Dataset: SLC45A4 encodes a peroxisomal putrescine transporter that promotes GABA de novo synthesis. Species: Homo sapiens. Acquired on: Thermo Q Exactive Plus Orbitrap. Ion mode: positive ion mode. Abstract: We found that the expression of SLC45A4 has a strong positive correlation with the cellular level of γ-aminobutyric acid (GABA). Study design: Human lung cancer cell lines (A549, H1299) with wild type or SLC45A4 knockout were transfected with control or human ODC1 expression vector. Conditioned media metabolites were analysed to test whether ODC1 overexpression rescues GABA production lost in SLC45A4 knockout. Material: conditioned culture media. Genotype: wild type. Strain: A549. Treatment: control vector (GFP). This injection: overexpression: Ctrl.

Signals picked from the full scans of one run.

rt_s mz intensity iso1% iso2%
989 170.118 1.8e5 - -
989 228.150 5.3e4 - -
989 247.004 3.9e4 - -
989 429.275 4.5e4 - -
989 415.779 4.0e4 - -
989 171.113 4.1e4 - -
989 163.097 3.7e4 - -
990 195.114 8.0e4 - -
990 207.159 4.1e4 - -
990 280.162 1.6e5 - -
990 223.154 1.3e5 - -
990 185.117 6.8e4 - -
990 238.092 6.2e4 - -
990 288.253 4.1e4 - -
990 207.123 4.0e4 - -
990 360.223 1.3e5 - -
990 186.113 8.7e4 - -
990 217.118 5.5e4 - -
990 124.040 4.6e4 - -
990 433.284 4.4e4 - -
990 724.469 3.9e4 - -
991 186.149 4.0e4 - -
991 228.159 4.0e4 - -
992 210.097 1.1e5 - -
992 272.258 4.3e4 - -
992 216.160 3.8e4 - -
993 213.160 4.9e4 - -
993 190.107 4.0e4 - -
993 173.081 3.8e4 - -
994 125.096 4.0e4 - -
994 156.102 8.0e4 - -
994 414.270 4.7e4 - -
994 126.066 3.8e4 - -
995 128.107 4.9e4 - -
995 311.205 1.4e5 - -
995 195.113 6.9e4 - -
995 429.275 5.3e4 - -
995 85.040 8.1e4 - -
995 227.175 5.1e4 - -
995 150.113 4.8e4 - -
995 327.201 4.5e4 - -
995 247.034 4.3e4 - -
996 198.185 3.9e4 - -
996 183.102 1.4e5 - -
996 241.105 4.4e4 - -
997 170.137 4.3e4 - -
997 198.113 5.5e4 - -
997 151.087 4.5e4 - -
997 130.159 4.2e4 - -
997 187.144 4.1e4 - -
997 194.139 4.0e4 - -
997 120.102 3.7e4 - -
998 212.128 4.5e4 - -
998 230.175 6.9e4 - -
998 302.196 5.0e4 - -
998 150.091 3.9e4 - -
998 171.113 3.8e4 - -
998 234.134 1.8e5 - -
998 328.145 7.3e4 - -
998 121.101 3.7e4 - -
999 160.062 4.0e4 - -
1000 173.081 3.8e4 - -
1000 244.154 3.8e4 - -
1000 259.115 3.7e4 - -
1000 210.113 6.6e4 - -
1000 207.159 3.9e4 - -
1000 281.159 4.3e4 - -
1001 89.071 1.7e5 - -
1001 186.149 4.4e4 - -
1001 222.149 3.8e4 - -
1001 271.079 1.5e5 - -
1001 167.107 6.8e4 - -
1001 184.133 6.4e4 - -
1001 316.197 1.7e5 - -
1001 218.139 4.9e4 - -
1001 272.258 4.4e4 - -
1001 206.102 4.2e4 - -
1001 181.122 3.9e4 - -
1002 177.112 7.9e4 - -
1002 247.034 4.4e4 - -
1002 193.123 4.2e4 - -
1002 214.180 3.9e4 - -
1002 246.170 4.9e4 - -
1002 169.122 4.5e4 - -
1002 194.147 4.3e4 - -
1002 181.170 4.2e4 - -
1002 237.164 4.0e4 - -
1002 121.101 4.0e4 - -
1002 190.107 3.8e4 - -
1002 211.096 6.2e4 - -
1002 223.045 4.1e4 - -
1002 414.270 3.9e4 - -
1003 100.087 3.8e4 - -
1003 206.129 4.2e4 - -
1004 562.343 5.9e4 - -
1004 211.096 6.4e4 - -
1004 211.133 4.5e4 - -
1004 203.053 4.5e4 - -
1004 183.113 4.1e4 - -
1004 173.081 3.8e4 - -
1004 196.133 3.7e4 - -
1005 196.097 7.6e4 - -
1005 171.102 6.9e4 - -
1005 123.117 4.7e4 - -
1005 228.159 4.2e4 - -
1005 326.196 4.1e4 - -
1005 142.123 3.7e4 - -
1005 172.097 8.5e4 - -
1005 399.249 5.2e4 - -
1005 178.986 4.6e4 - -
1005 162.113 4.2e4 - -
1005 288.253 4.1e4 - -
1005 433.284 4.1e4 - -
1005 244.191 1.5e5 - -
1005 110.060 8.0e4 - -
1005 150.076 6.2e4 - -
1005 351.178 6.1e4 - -
1005 227.212 4.8e4 - -
1005 181.134 4.3e4 - -
1005 166.052 4.2e4 - -
1005 206.067 4.0e4 - -
1005 446.260 3.9e4 - -
1006 219.134 1.8e5 - -
1006 107.071 1.4e5 - -
1006 163.112 1.2e5 - -
1006 98.061 5.8e4 - -
1006 135.102 5.5e4 - -
1006 211.096 6.7e4 - -
1006 197.128 4.5e4 - -
1007 244.166 4.0e4 - -
1007 207.123 3.9e4 - -
1008 151.087 3.9e4 - -
1008 173.081 3.7e4 - -
1009 124.039 4.1e4 - -
1009 185.081 3.9e4 - -
1009 206.129 3.7e4 - -
1009 187.144 3.7e4 - -
1009 239.164 4.1e4 - -
1009 336.202 4.0e4 - -
1009 194.139 3.9e4 - -
1009 278.211 4.4e4 - -
1009 207.159 4.2e4 - -
1009 253.044 3.8e4 - -
1009 246.170 3.8e4 - -
1009 206.102 3.7e4 - -
1010 216.159 4.1e4 - -
1010 272.258 4.7e4 - -
1010 162.112 4.0e4 - -
1010 183.113 3.9e4 - -
1011 195.113 7.6e4 - -
1011 201.123 4.8e4 - -
1011 280.175 4.5e4 - -
1011 197.128 4.2e4 - -
1011 236.149 3.9e4 - -
1011 267.180 1.1e5 - -
1011 120.102 4.4e4 - -
1011 213.160 4.2e4 - -
1011 180.159 4.0e4 - -
1011 281.159 3.9e4 - -
1011 392.288 3.9e4 - -
1012 256.263 4.9e4 - -
1012 202.107 4.5e4 - -
1012 182.081 4.3e4 - -
1012 181.134 4.2e4 - -
1012 326.196 3.7e4 - -
1013 167.118 4.7e4 - -
1013 451.288 4.5e4 - -
1013 190.107 4.1e4 - -
1013 139.112 3.9e4 - -
1014 211.096 6.6e4 - -
1014 154.086 5.2e4 - -
1014 173.081 4.1e4 - -
1014 282.191 7.2e4 - -
1014 186.995 3.9e4 - -
1014 121.101 4.0e4 - -
1015 166.052 3.8e4 - -
1015 198.185 3.8e4 - -
1015 281.048 3.7e4 - -
1015 200.237 3.7e4 - -
1016 376.211 5.1e4 - -
1016 194.139 4.1e4 - -
1016 246.170 4.6e4 - -
1016 87.067 4.3e4 - -
1016 169.122 3.8e4 - -
1017 130.123 3.9e4 - -
1017 186.149 4.1e4 - -
1017 144.066 4.0e4 - -
1017 247.034 3.9e4 - -
1017 187.144 3.9e4 - -
1017 100.087 3.7e4 - -
1018 150.091 4.6e4 - -
1018 227.175 4.1e4 - -
1018 150.113 4.1e4 - -
1018 680.442 6.4e4 - -
1018 211.096 6.0e4 - -
1018 97.065 5.9e4 - -
1018 241.105 4.9e4 - -
1018 259.115 4.7e4 - -
1018 272.258 4.1e4 - -
1018 222.149 4.1e4 - -
1018 176.092 4.0e4 - -
1018 182.081 3.8e4 - -
1018 724.469 3.7e4 - -
1018 134.118 4.2e4 - -
1018 433.284 4.2e4 - -
1018 126.055 4.1e4 - -
1018 181.122 4.0e4 - -
1018 171.113 3.8e4 - -
1019 98.072 4.1e4 - -
1019 99.081 4.5e4 - -
1019 255.120 3.8e4 - -
1019 407.262 3.8e4 - -
1020 414.270 4.2e4 - -
1020 207.159 3.9e4 - -
1020 281.159 3.9e4 - -
1020 224.121 3.8e4 - -
1020 183.113 3.8e4 - -
1020 216.123 3.7e4 - -
1021 178.022 1.4e5 - -
1021 179.128 5.7e4 - -
1021 606.369 4.3e4 - -
1021 84.045 4.0e4 - -
1021 206.129 3.7e4 - -
1021 231.084 4.5e4 - -
1022 200.237 4.6e4 - -
1023 196.133 3.9e4 - -
1023 481.317 6.7e4 - -
1023 211.096 5.5e4 - -
1023 239.164 4.1e4 - -
1023 200.988 5.1e4 - -
1023 240.108 4.0e4 - -
1023 181.134 3.9e4 - -
1023 278.211 3.8e4 - -
1023 245.099 3.7e4 - -
1024 211.096 5.3e4 - -
1025 327.201 3.9e4 - -
1025 158.096 3.7e4 - -
1026 207.159 4.1e4 - -
1026 176.092 3.7e4 - -
1026 200.023 4.4e4 - -
1026 144.066 4.1e4 - -
1026 147.169 4.0e4 - -
1026 180.159 3.9e4 - -
1027 120.102 4.4e4 - -
1027 255.120 4.0e4 - -
1027 211.096 8.0e4 - -
1027 130.123 4.1e4 - -
1027 216.123 3.7e4 - -
1027 257.179 9.2e4 - -
1028 564.359 5.3e4 - -
1028 272.258 4.4e4 - -
1028 194.147 4.3e4 - -
1028 473.301 4.2e4 - -
1028 211.133 3.9e4 - -
1028 280.175 3.9e4 - -
1028 437.792 3.7e4 - -
1028 448.276 3.7e4 - -
1029 246.170 4.1e4 - -
1029 187.144 3.8e4 - -
1029 206.027 5.3e4 - -
1029 150.113 4.6e4 - -
1029 281.159 3.8e4 - -
1030 233.099 4.4e4 - -
1030 164.930 1.7e5 - -
1030 87.067 3.8e4 - -
1030 181.122 3.7e4 - -
1030 247.034 4.1e4 - -
1031 211.096 5.6e4 - -
1031 125.032 5.5e4 - -
1031 207.159 3.9e4 - -
1031 159.076 3.7e4 - -
1032 109.076 3.8e4 - -
1032 212.128 3.7e4 - -
1032 429.275 5.2e4 - -
1032 276.196 3.9e4 - -
1032 94.066 3.8e4 - -
1033 144.927 7.6e4 - -
1033 151.087 4.7e4 - -
1033 207.123 3.7e4 - -
1033 193.107 1.3e5 - -
1033 180.139 3.8e4 - -
1033 169.126 1.0e5 - -
1033 355.233 6.9e4 - -
1033 211.096 5.9e4 - -
1033 503.330 4.7e4 - -
1033 148.060 4.0e4 - -
1033 84.045 3.9e4 - -
1033 240.990 3.9e4 - -
1033 190.107 3.9e4 - -
1034 267.120 6.4e4 - -
1034 197.089 5.2e4 - -
1034 201.123 3.8e4 - -
1034 99.081 3.7e4 - -
1034 126.066 3.7e4 - -
1034 131.082 4.7e4 - -
1034 162.113 3.9e4 - -
1034 280.175 3.8e4 - -
1034 153.103 3.7e4 - -
1036 100.087 4.3e4 - -
1036 227.089 3.8e4 - -
1036 158.097 3.8e4 - -
1036 206.129 3.8e4 - -
1036 211.095 5.4e4 - -
1037 124.040 3.9e4 - -
1037 159.113 5.7e4 - -
1037 433.284 4.3e4 - -
1037 327.201 4.2e4 - -
1037 193.123 3.9e4 - -
1037 144.066 3.7e4 - -
1038 592.390 9.2e4 - -
1038 151.087 4.5e4 - -
1038 181.134 4.3e4 - -
1038 201.073 5.7e4 - -
1038 142.939 5.3e4 - -
1038 399.249 4.5e4 - -
1038 183.113 3.9e4 - -
1039 211.096 5.6e4 - -
1039 212.128 3.9e4 - -
1039 281.159 3.7e4 - -
1039 219.123 9.1e4 - -
1039 240.180 6.0e4 - -
1039 724.469 3.9e4 - -
1039 247.034 3.9e4 - -
1039 407.262 3.9e4 - -
1039 173.129 3.8e4 - -
1039 256.264 3.7e4 - -
1040 437.792 4.7e4 - -
1040 89.054 4.3e4 - -
1040 112.040 4.2e4 - -
1040 224.121 3.9e4 - -
1041 211.096 4.9e4 - -
1042 178.986 3.7e4 - -
1042 158.922 6.9e4 - -
1042 233.100 3.9e4 - -
1043 207.159 4.5e4 - -
1043 246.153 3.9e4 - -
1043 206.102 3.9e4 - -
1044 414.270 4.3e4 - -
1044 171.113 4.1e4 - -
1044 84.045 3.8e4 - -
1044 430.265 8.1e4 - -
1044 451.288 4.8e4 - -
1044 376.211 3.9e4 - -
1044 272.258 3.7e4 - -
1044 179.118 3.7e4 - -
1044 211.096 6.2e4 - -
1044 222.170 4.8e4 - -
1044 399.248 4.7e4 - -
1044 211.133 3.7e4 - -
1044 261.131 3.7e4 - -
1045 198.185 3.8e4 - -
1046 184.097 4.0e4 - -
1046 114.055 3.8e4 - -
1046 255.120 4.4e4 - -
1047 429.275 4.5e4 - -
1047 194.139 3.9e4 - -
1047 163.097 3.8e4 - -
1047 211.096 5.4e4 - -
1047 183.062 3.9e4 - -
1048 389.257 6.1e4 - -
1048 222.149 3.9e4 - -
1048 245.099 3.8e4 - -
1049 140.002 6.2e4 - -
1049 211.096 5.6e4 - -
1049 724.469 4.6e4 - -
1049 197.128 4.3e4 - -
1049 120.102 4.3e4 - -
1049 252.189 3.9e4 - -
1050 141.066 4.3e4 - -
1050 211.133 3.9e4 - -
1051 147.169 4.6e4 - -
1051 225.110 3.9e4 - -
1051 211.096 5.7e4 - -
1052 179.128 4.3e4 - -
1052 272.258 4.3e4 - -
1052 190.108 4.2e4 - -
1052 216.160 3.9e4 - -
1052 178.986 3.9e4 - -
1052 247.004 6.7e4 - -
1052 219.110 3.9e4 - -
1053 127.087 1.2e5 - -
1053 211.096 5.7e4 - -
1054 124.040 3.8e4 - -
1054 126.055 3.7e4 - -
1054 84.045 4.2e4 - -
1054 198.185 3.7e4 - -
1054 280.175 4.5e4 - -
1054 203.053 4.0e4 - -
1054 206.129 3.7e4 - -
1057 371.252 6.4e4 - -
1057 473.301 3.9e4 - -
1057 548.364 1.0e5 - -
1057 186.995 4.9e4 - -
1057 180.138 4.4e4 - -
1057 148.060 3.7e4 - -
1057 227.139 1.4e5 - -
1057 503.330 4.9e4 - -
1057 433.284 4.3e4 - -
1057 415.779 4.2e4 - -
1057 205.107 4.1e4 - -
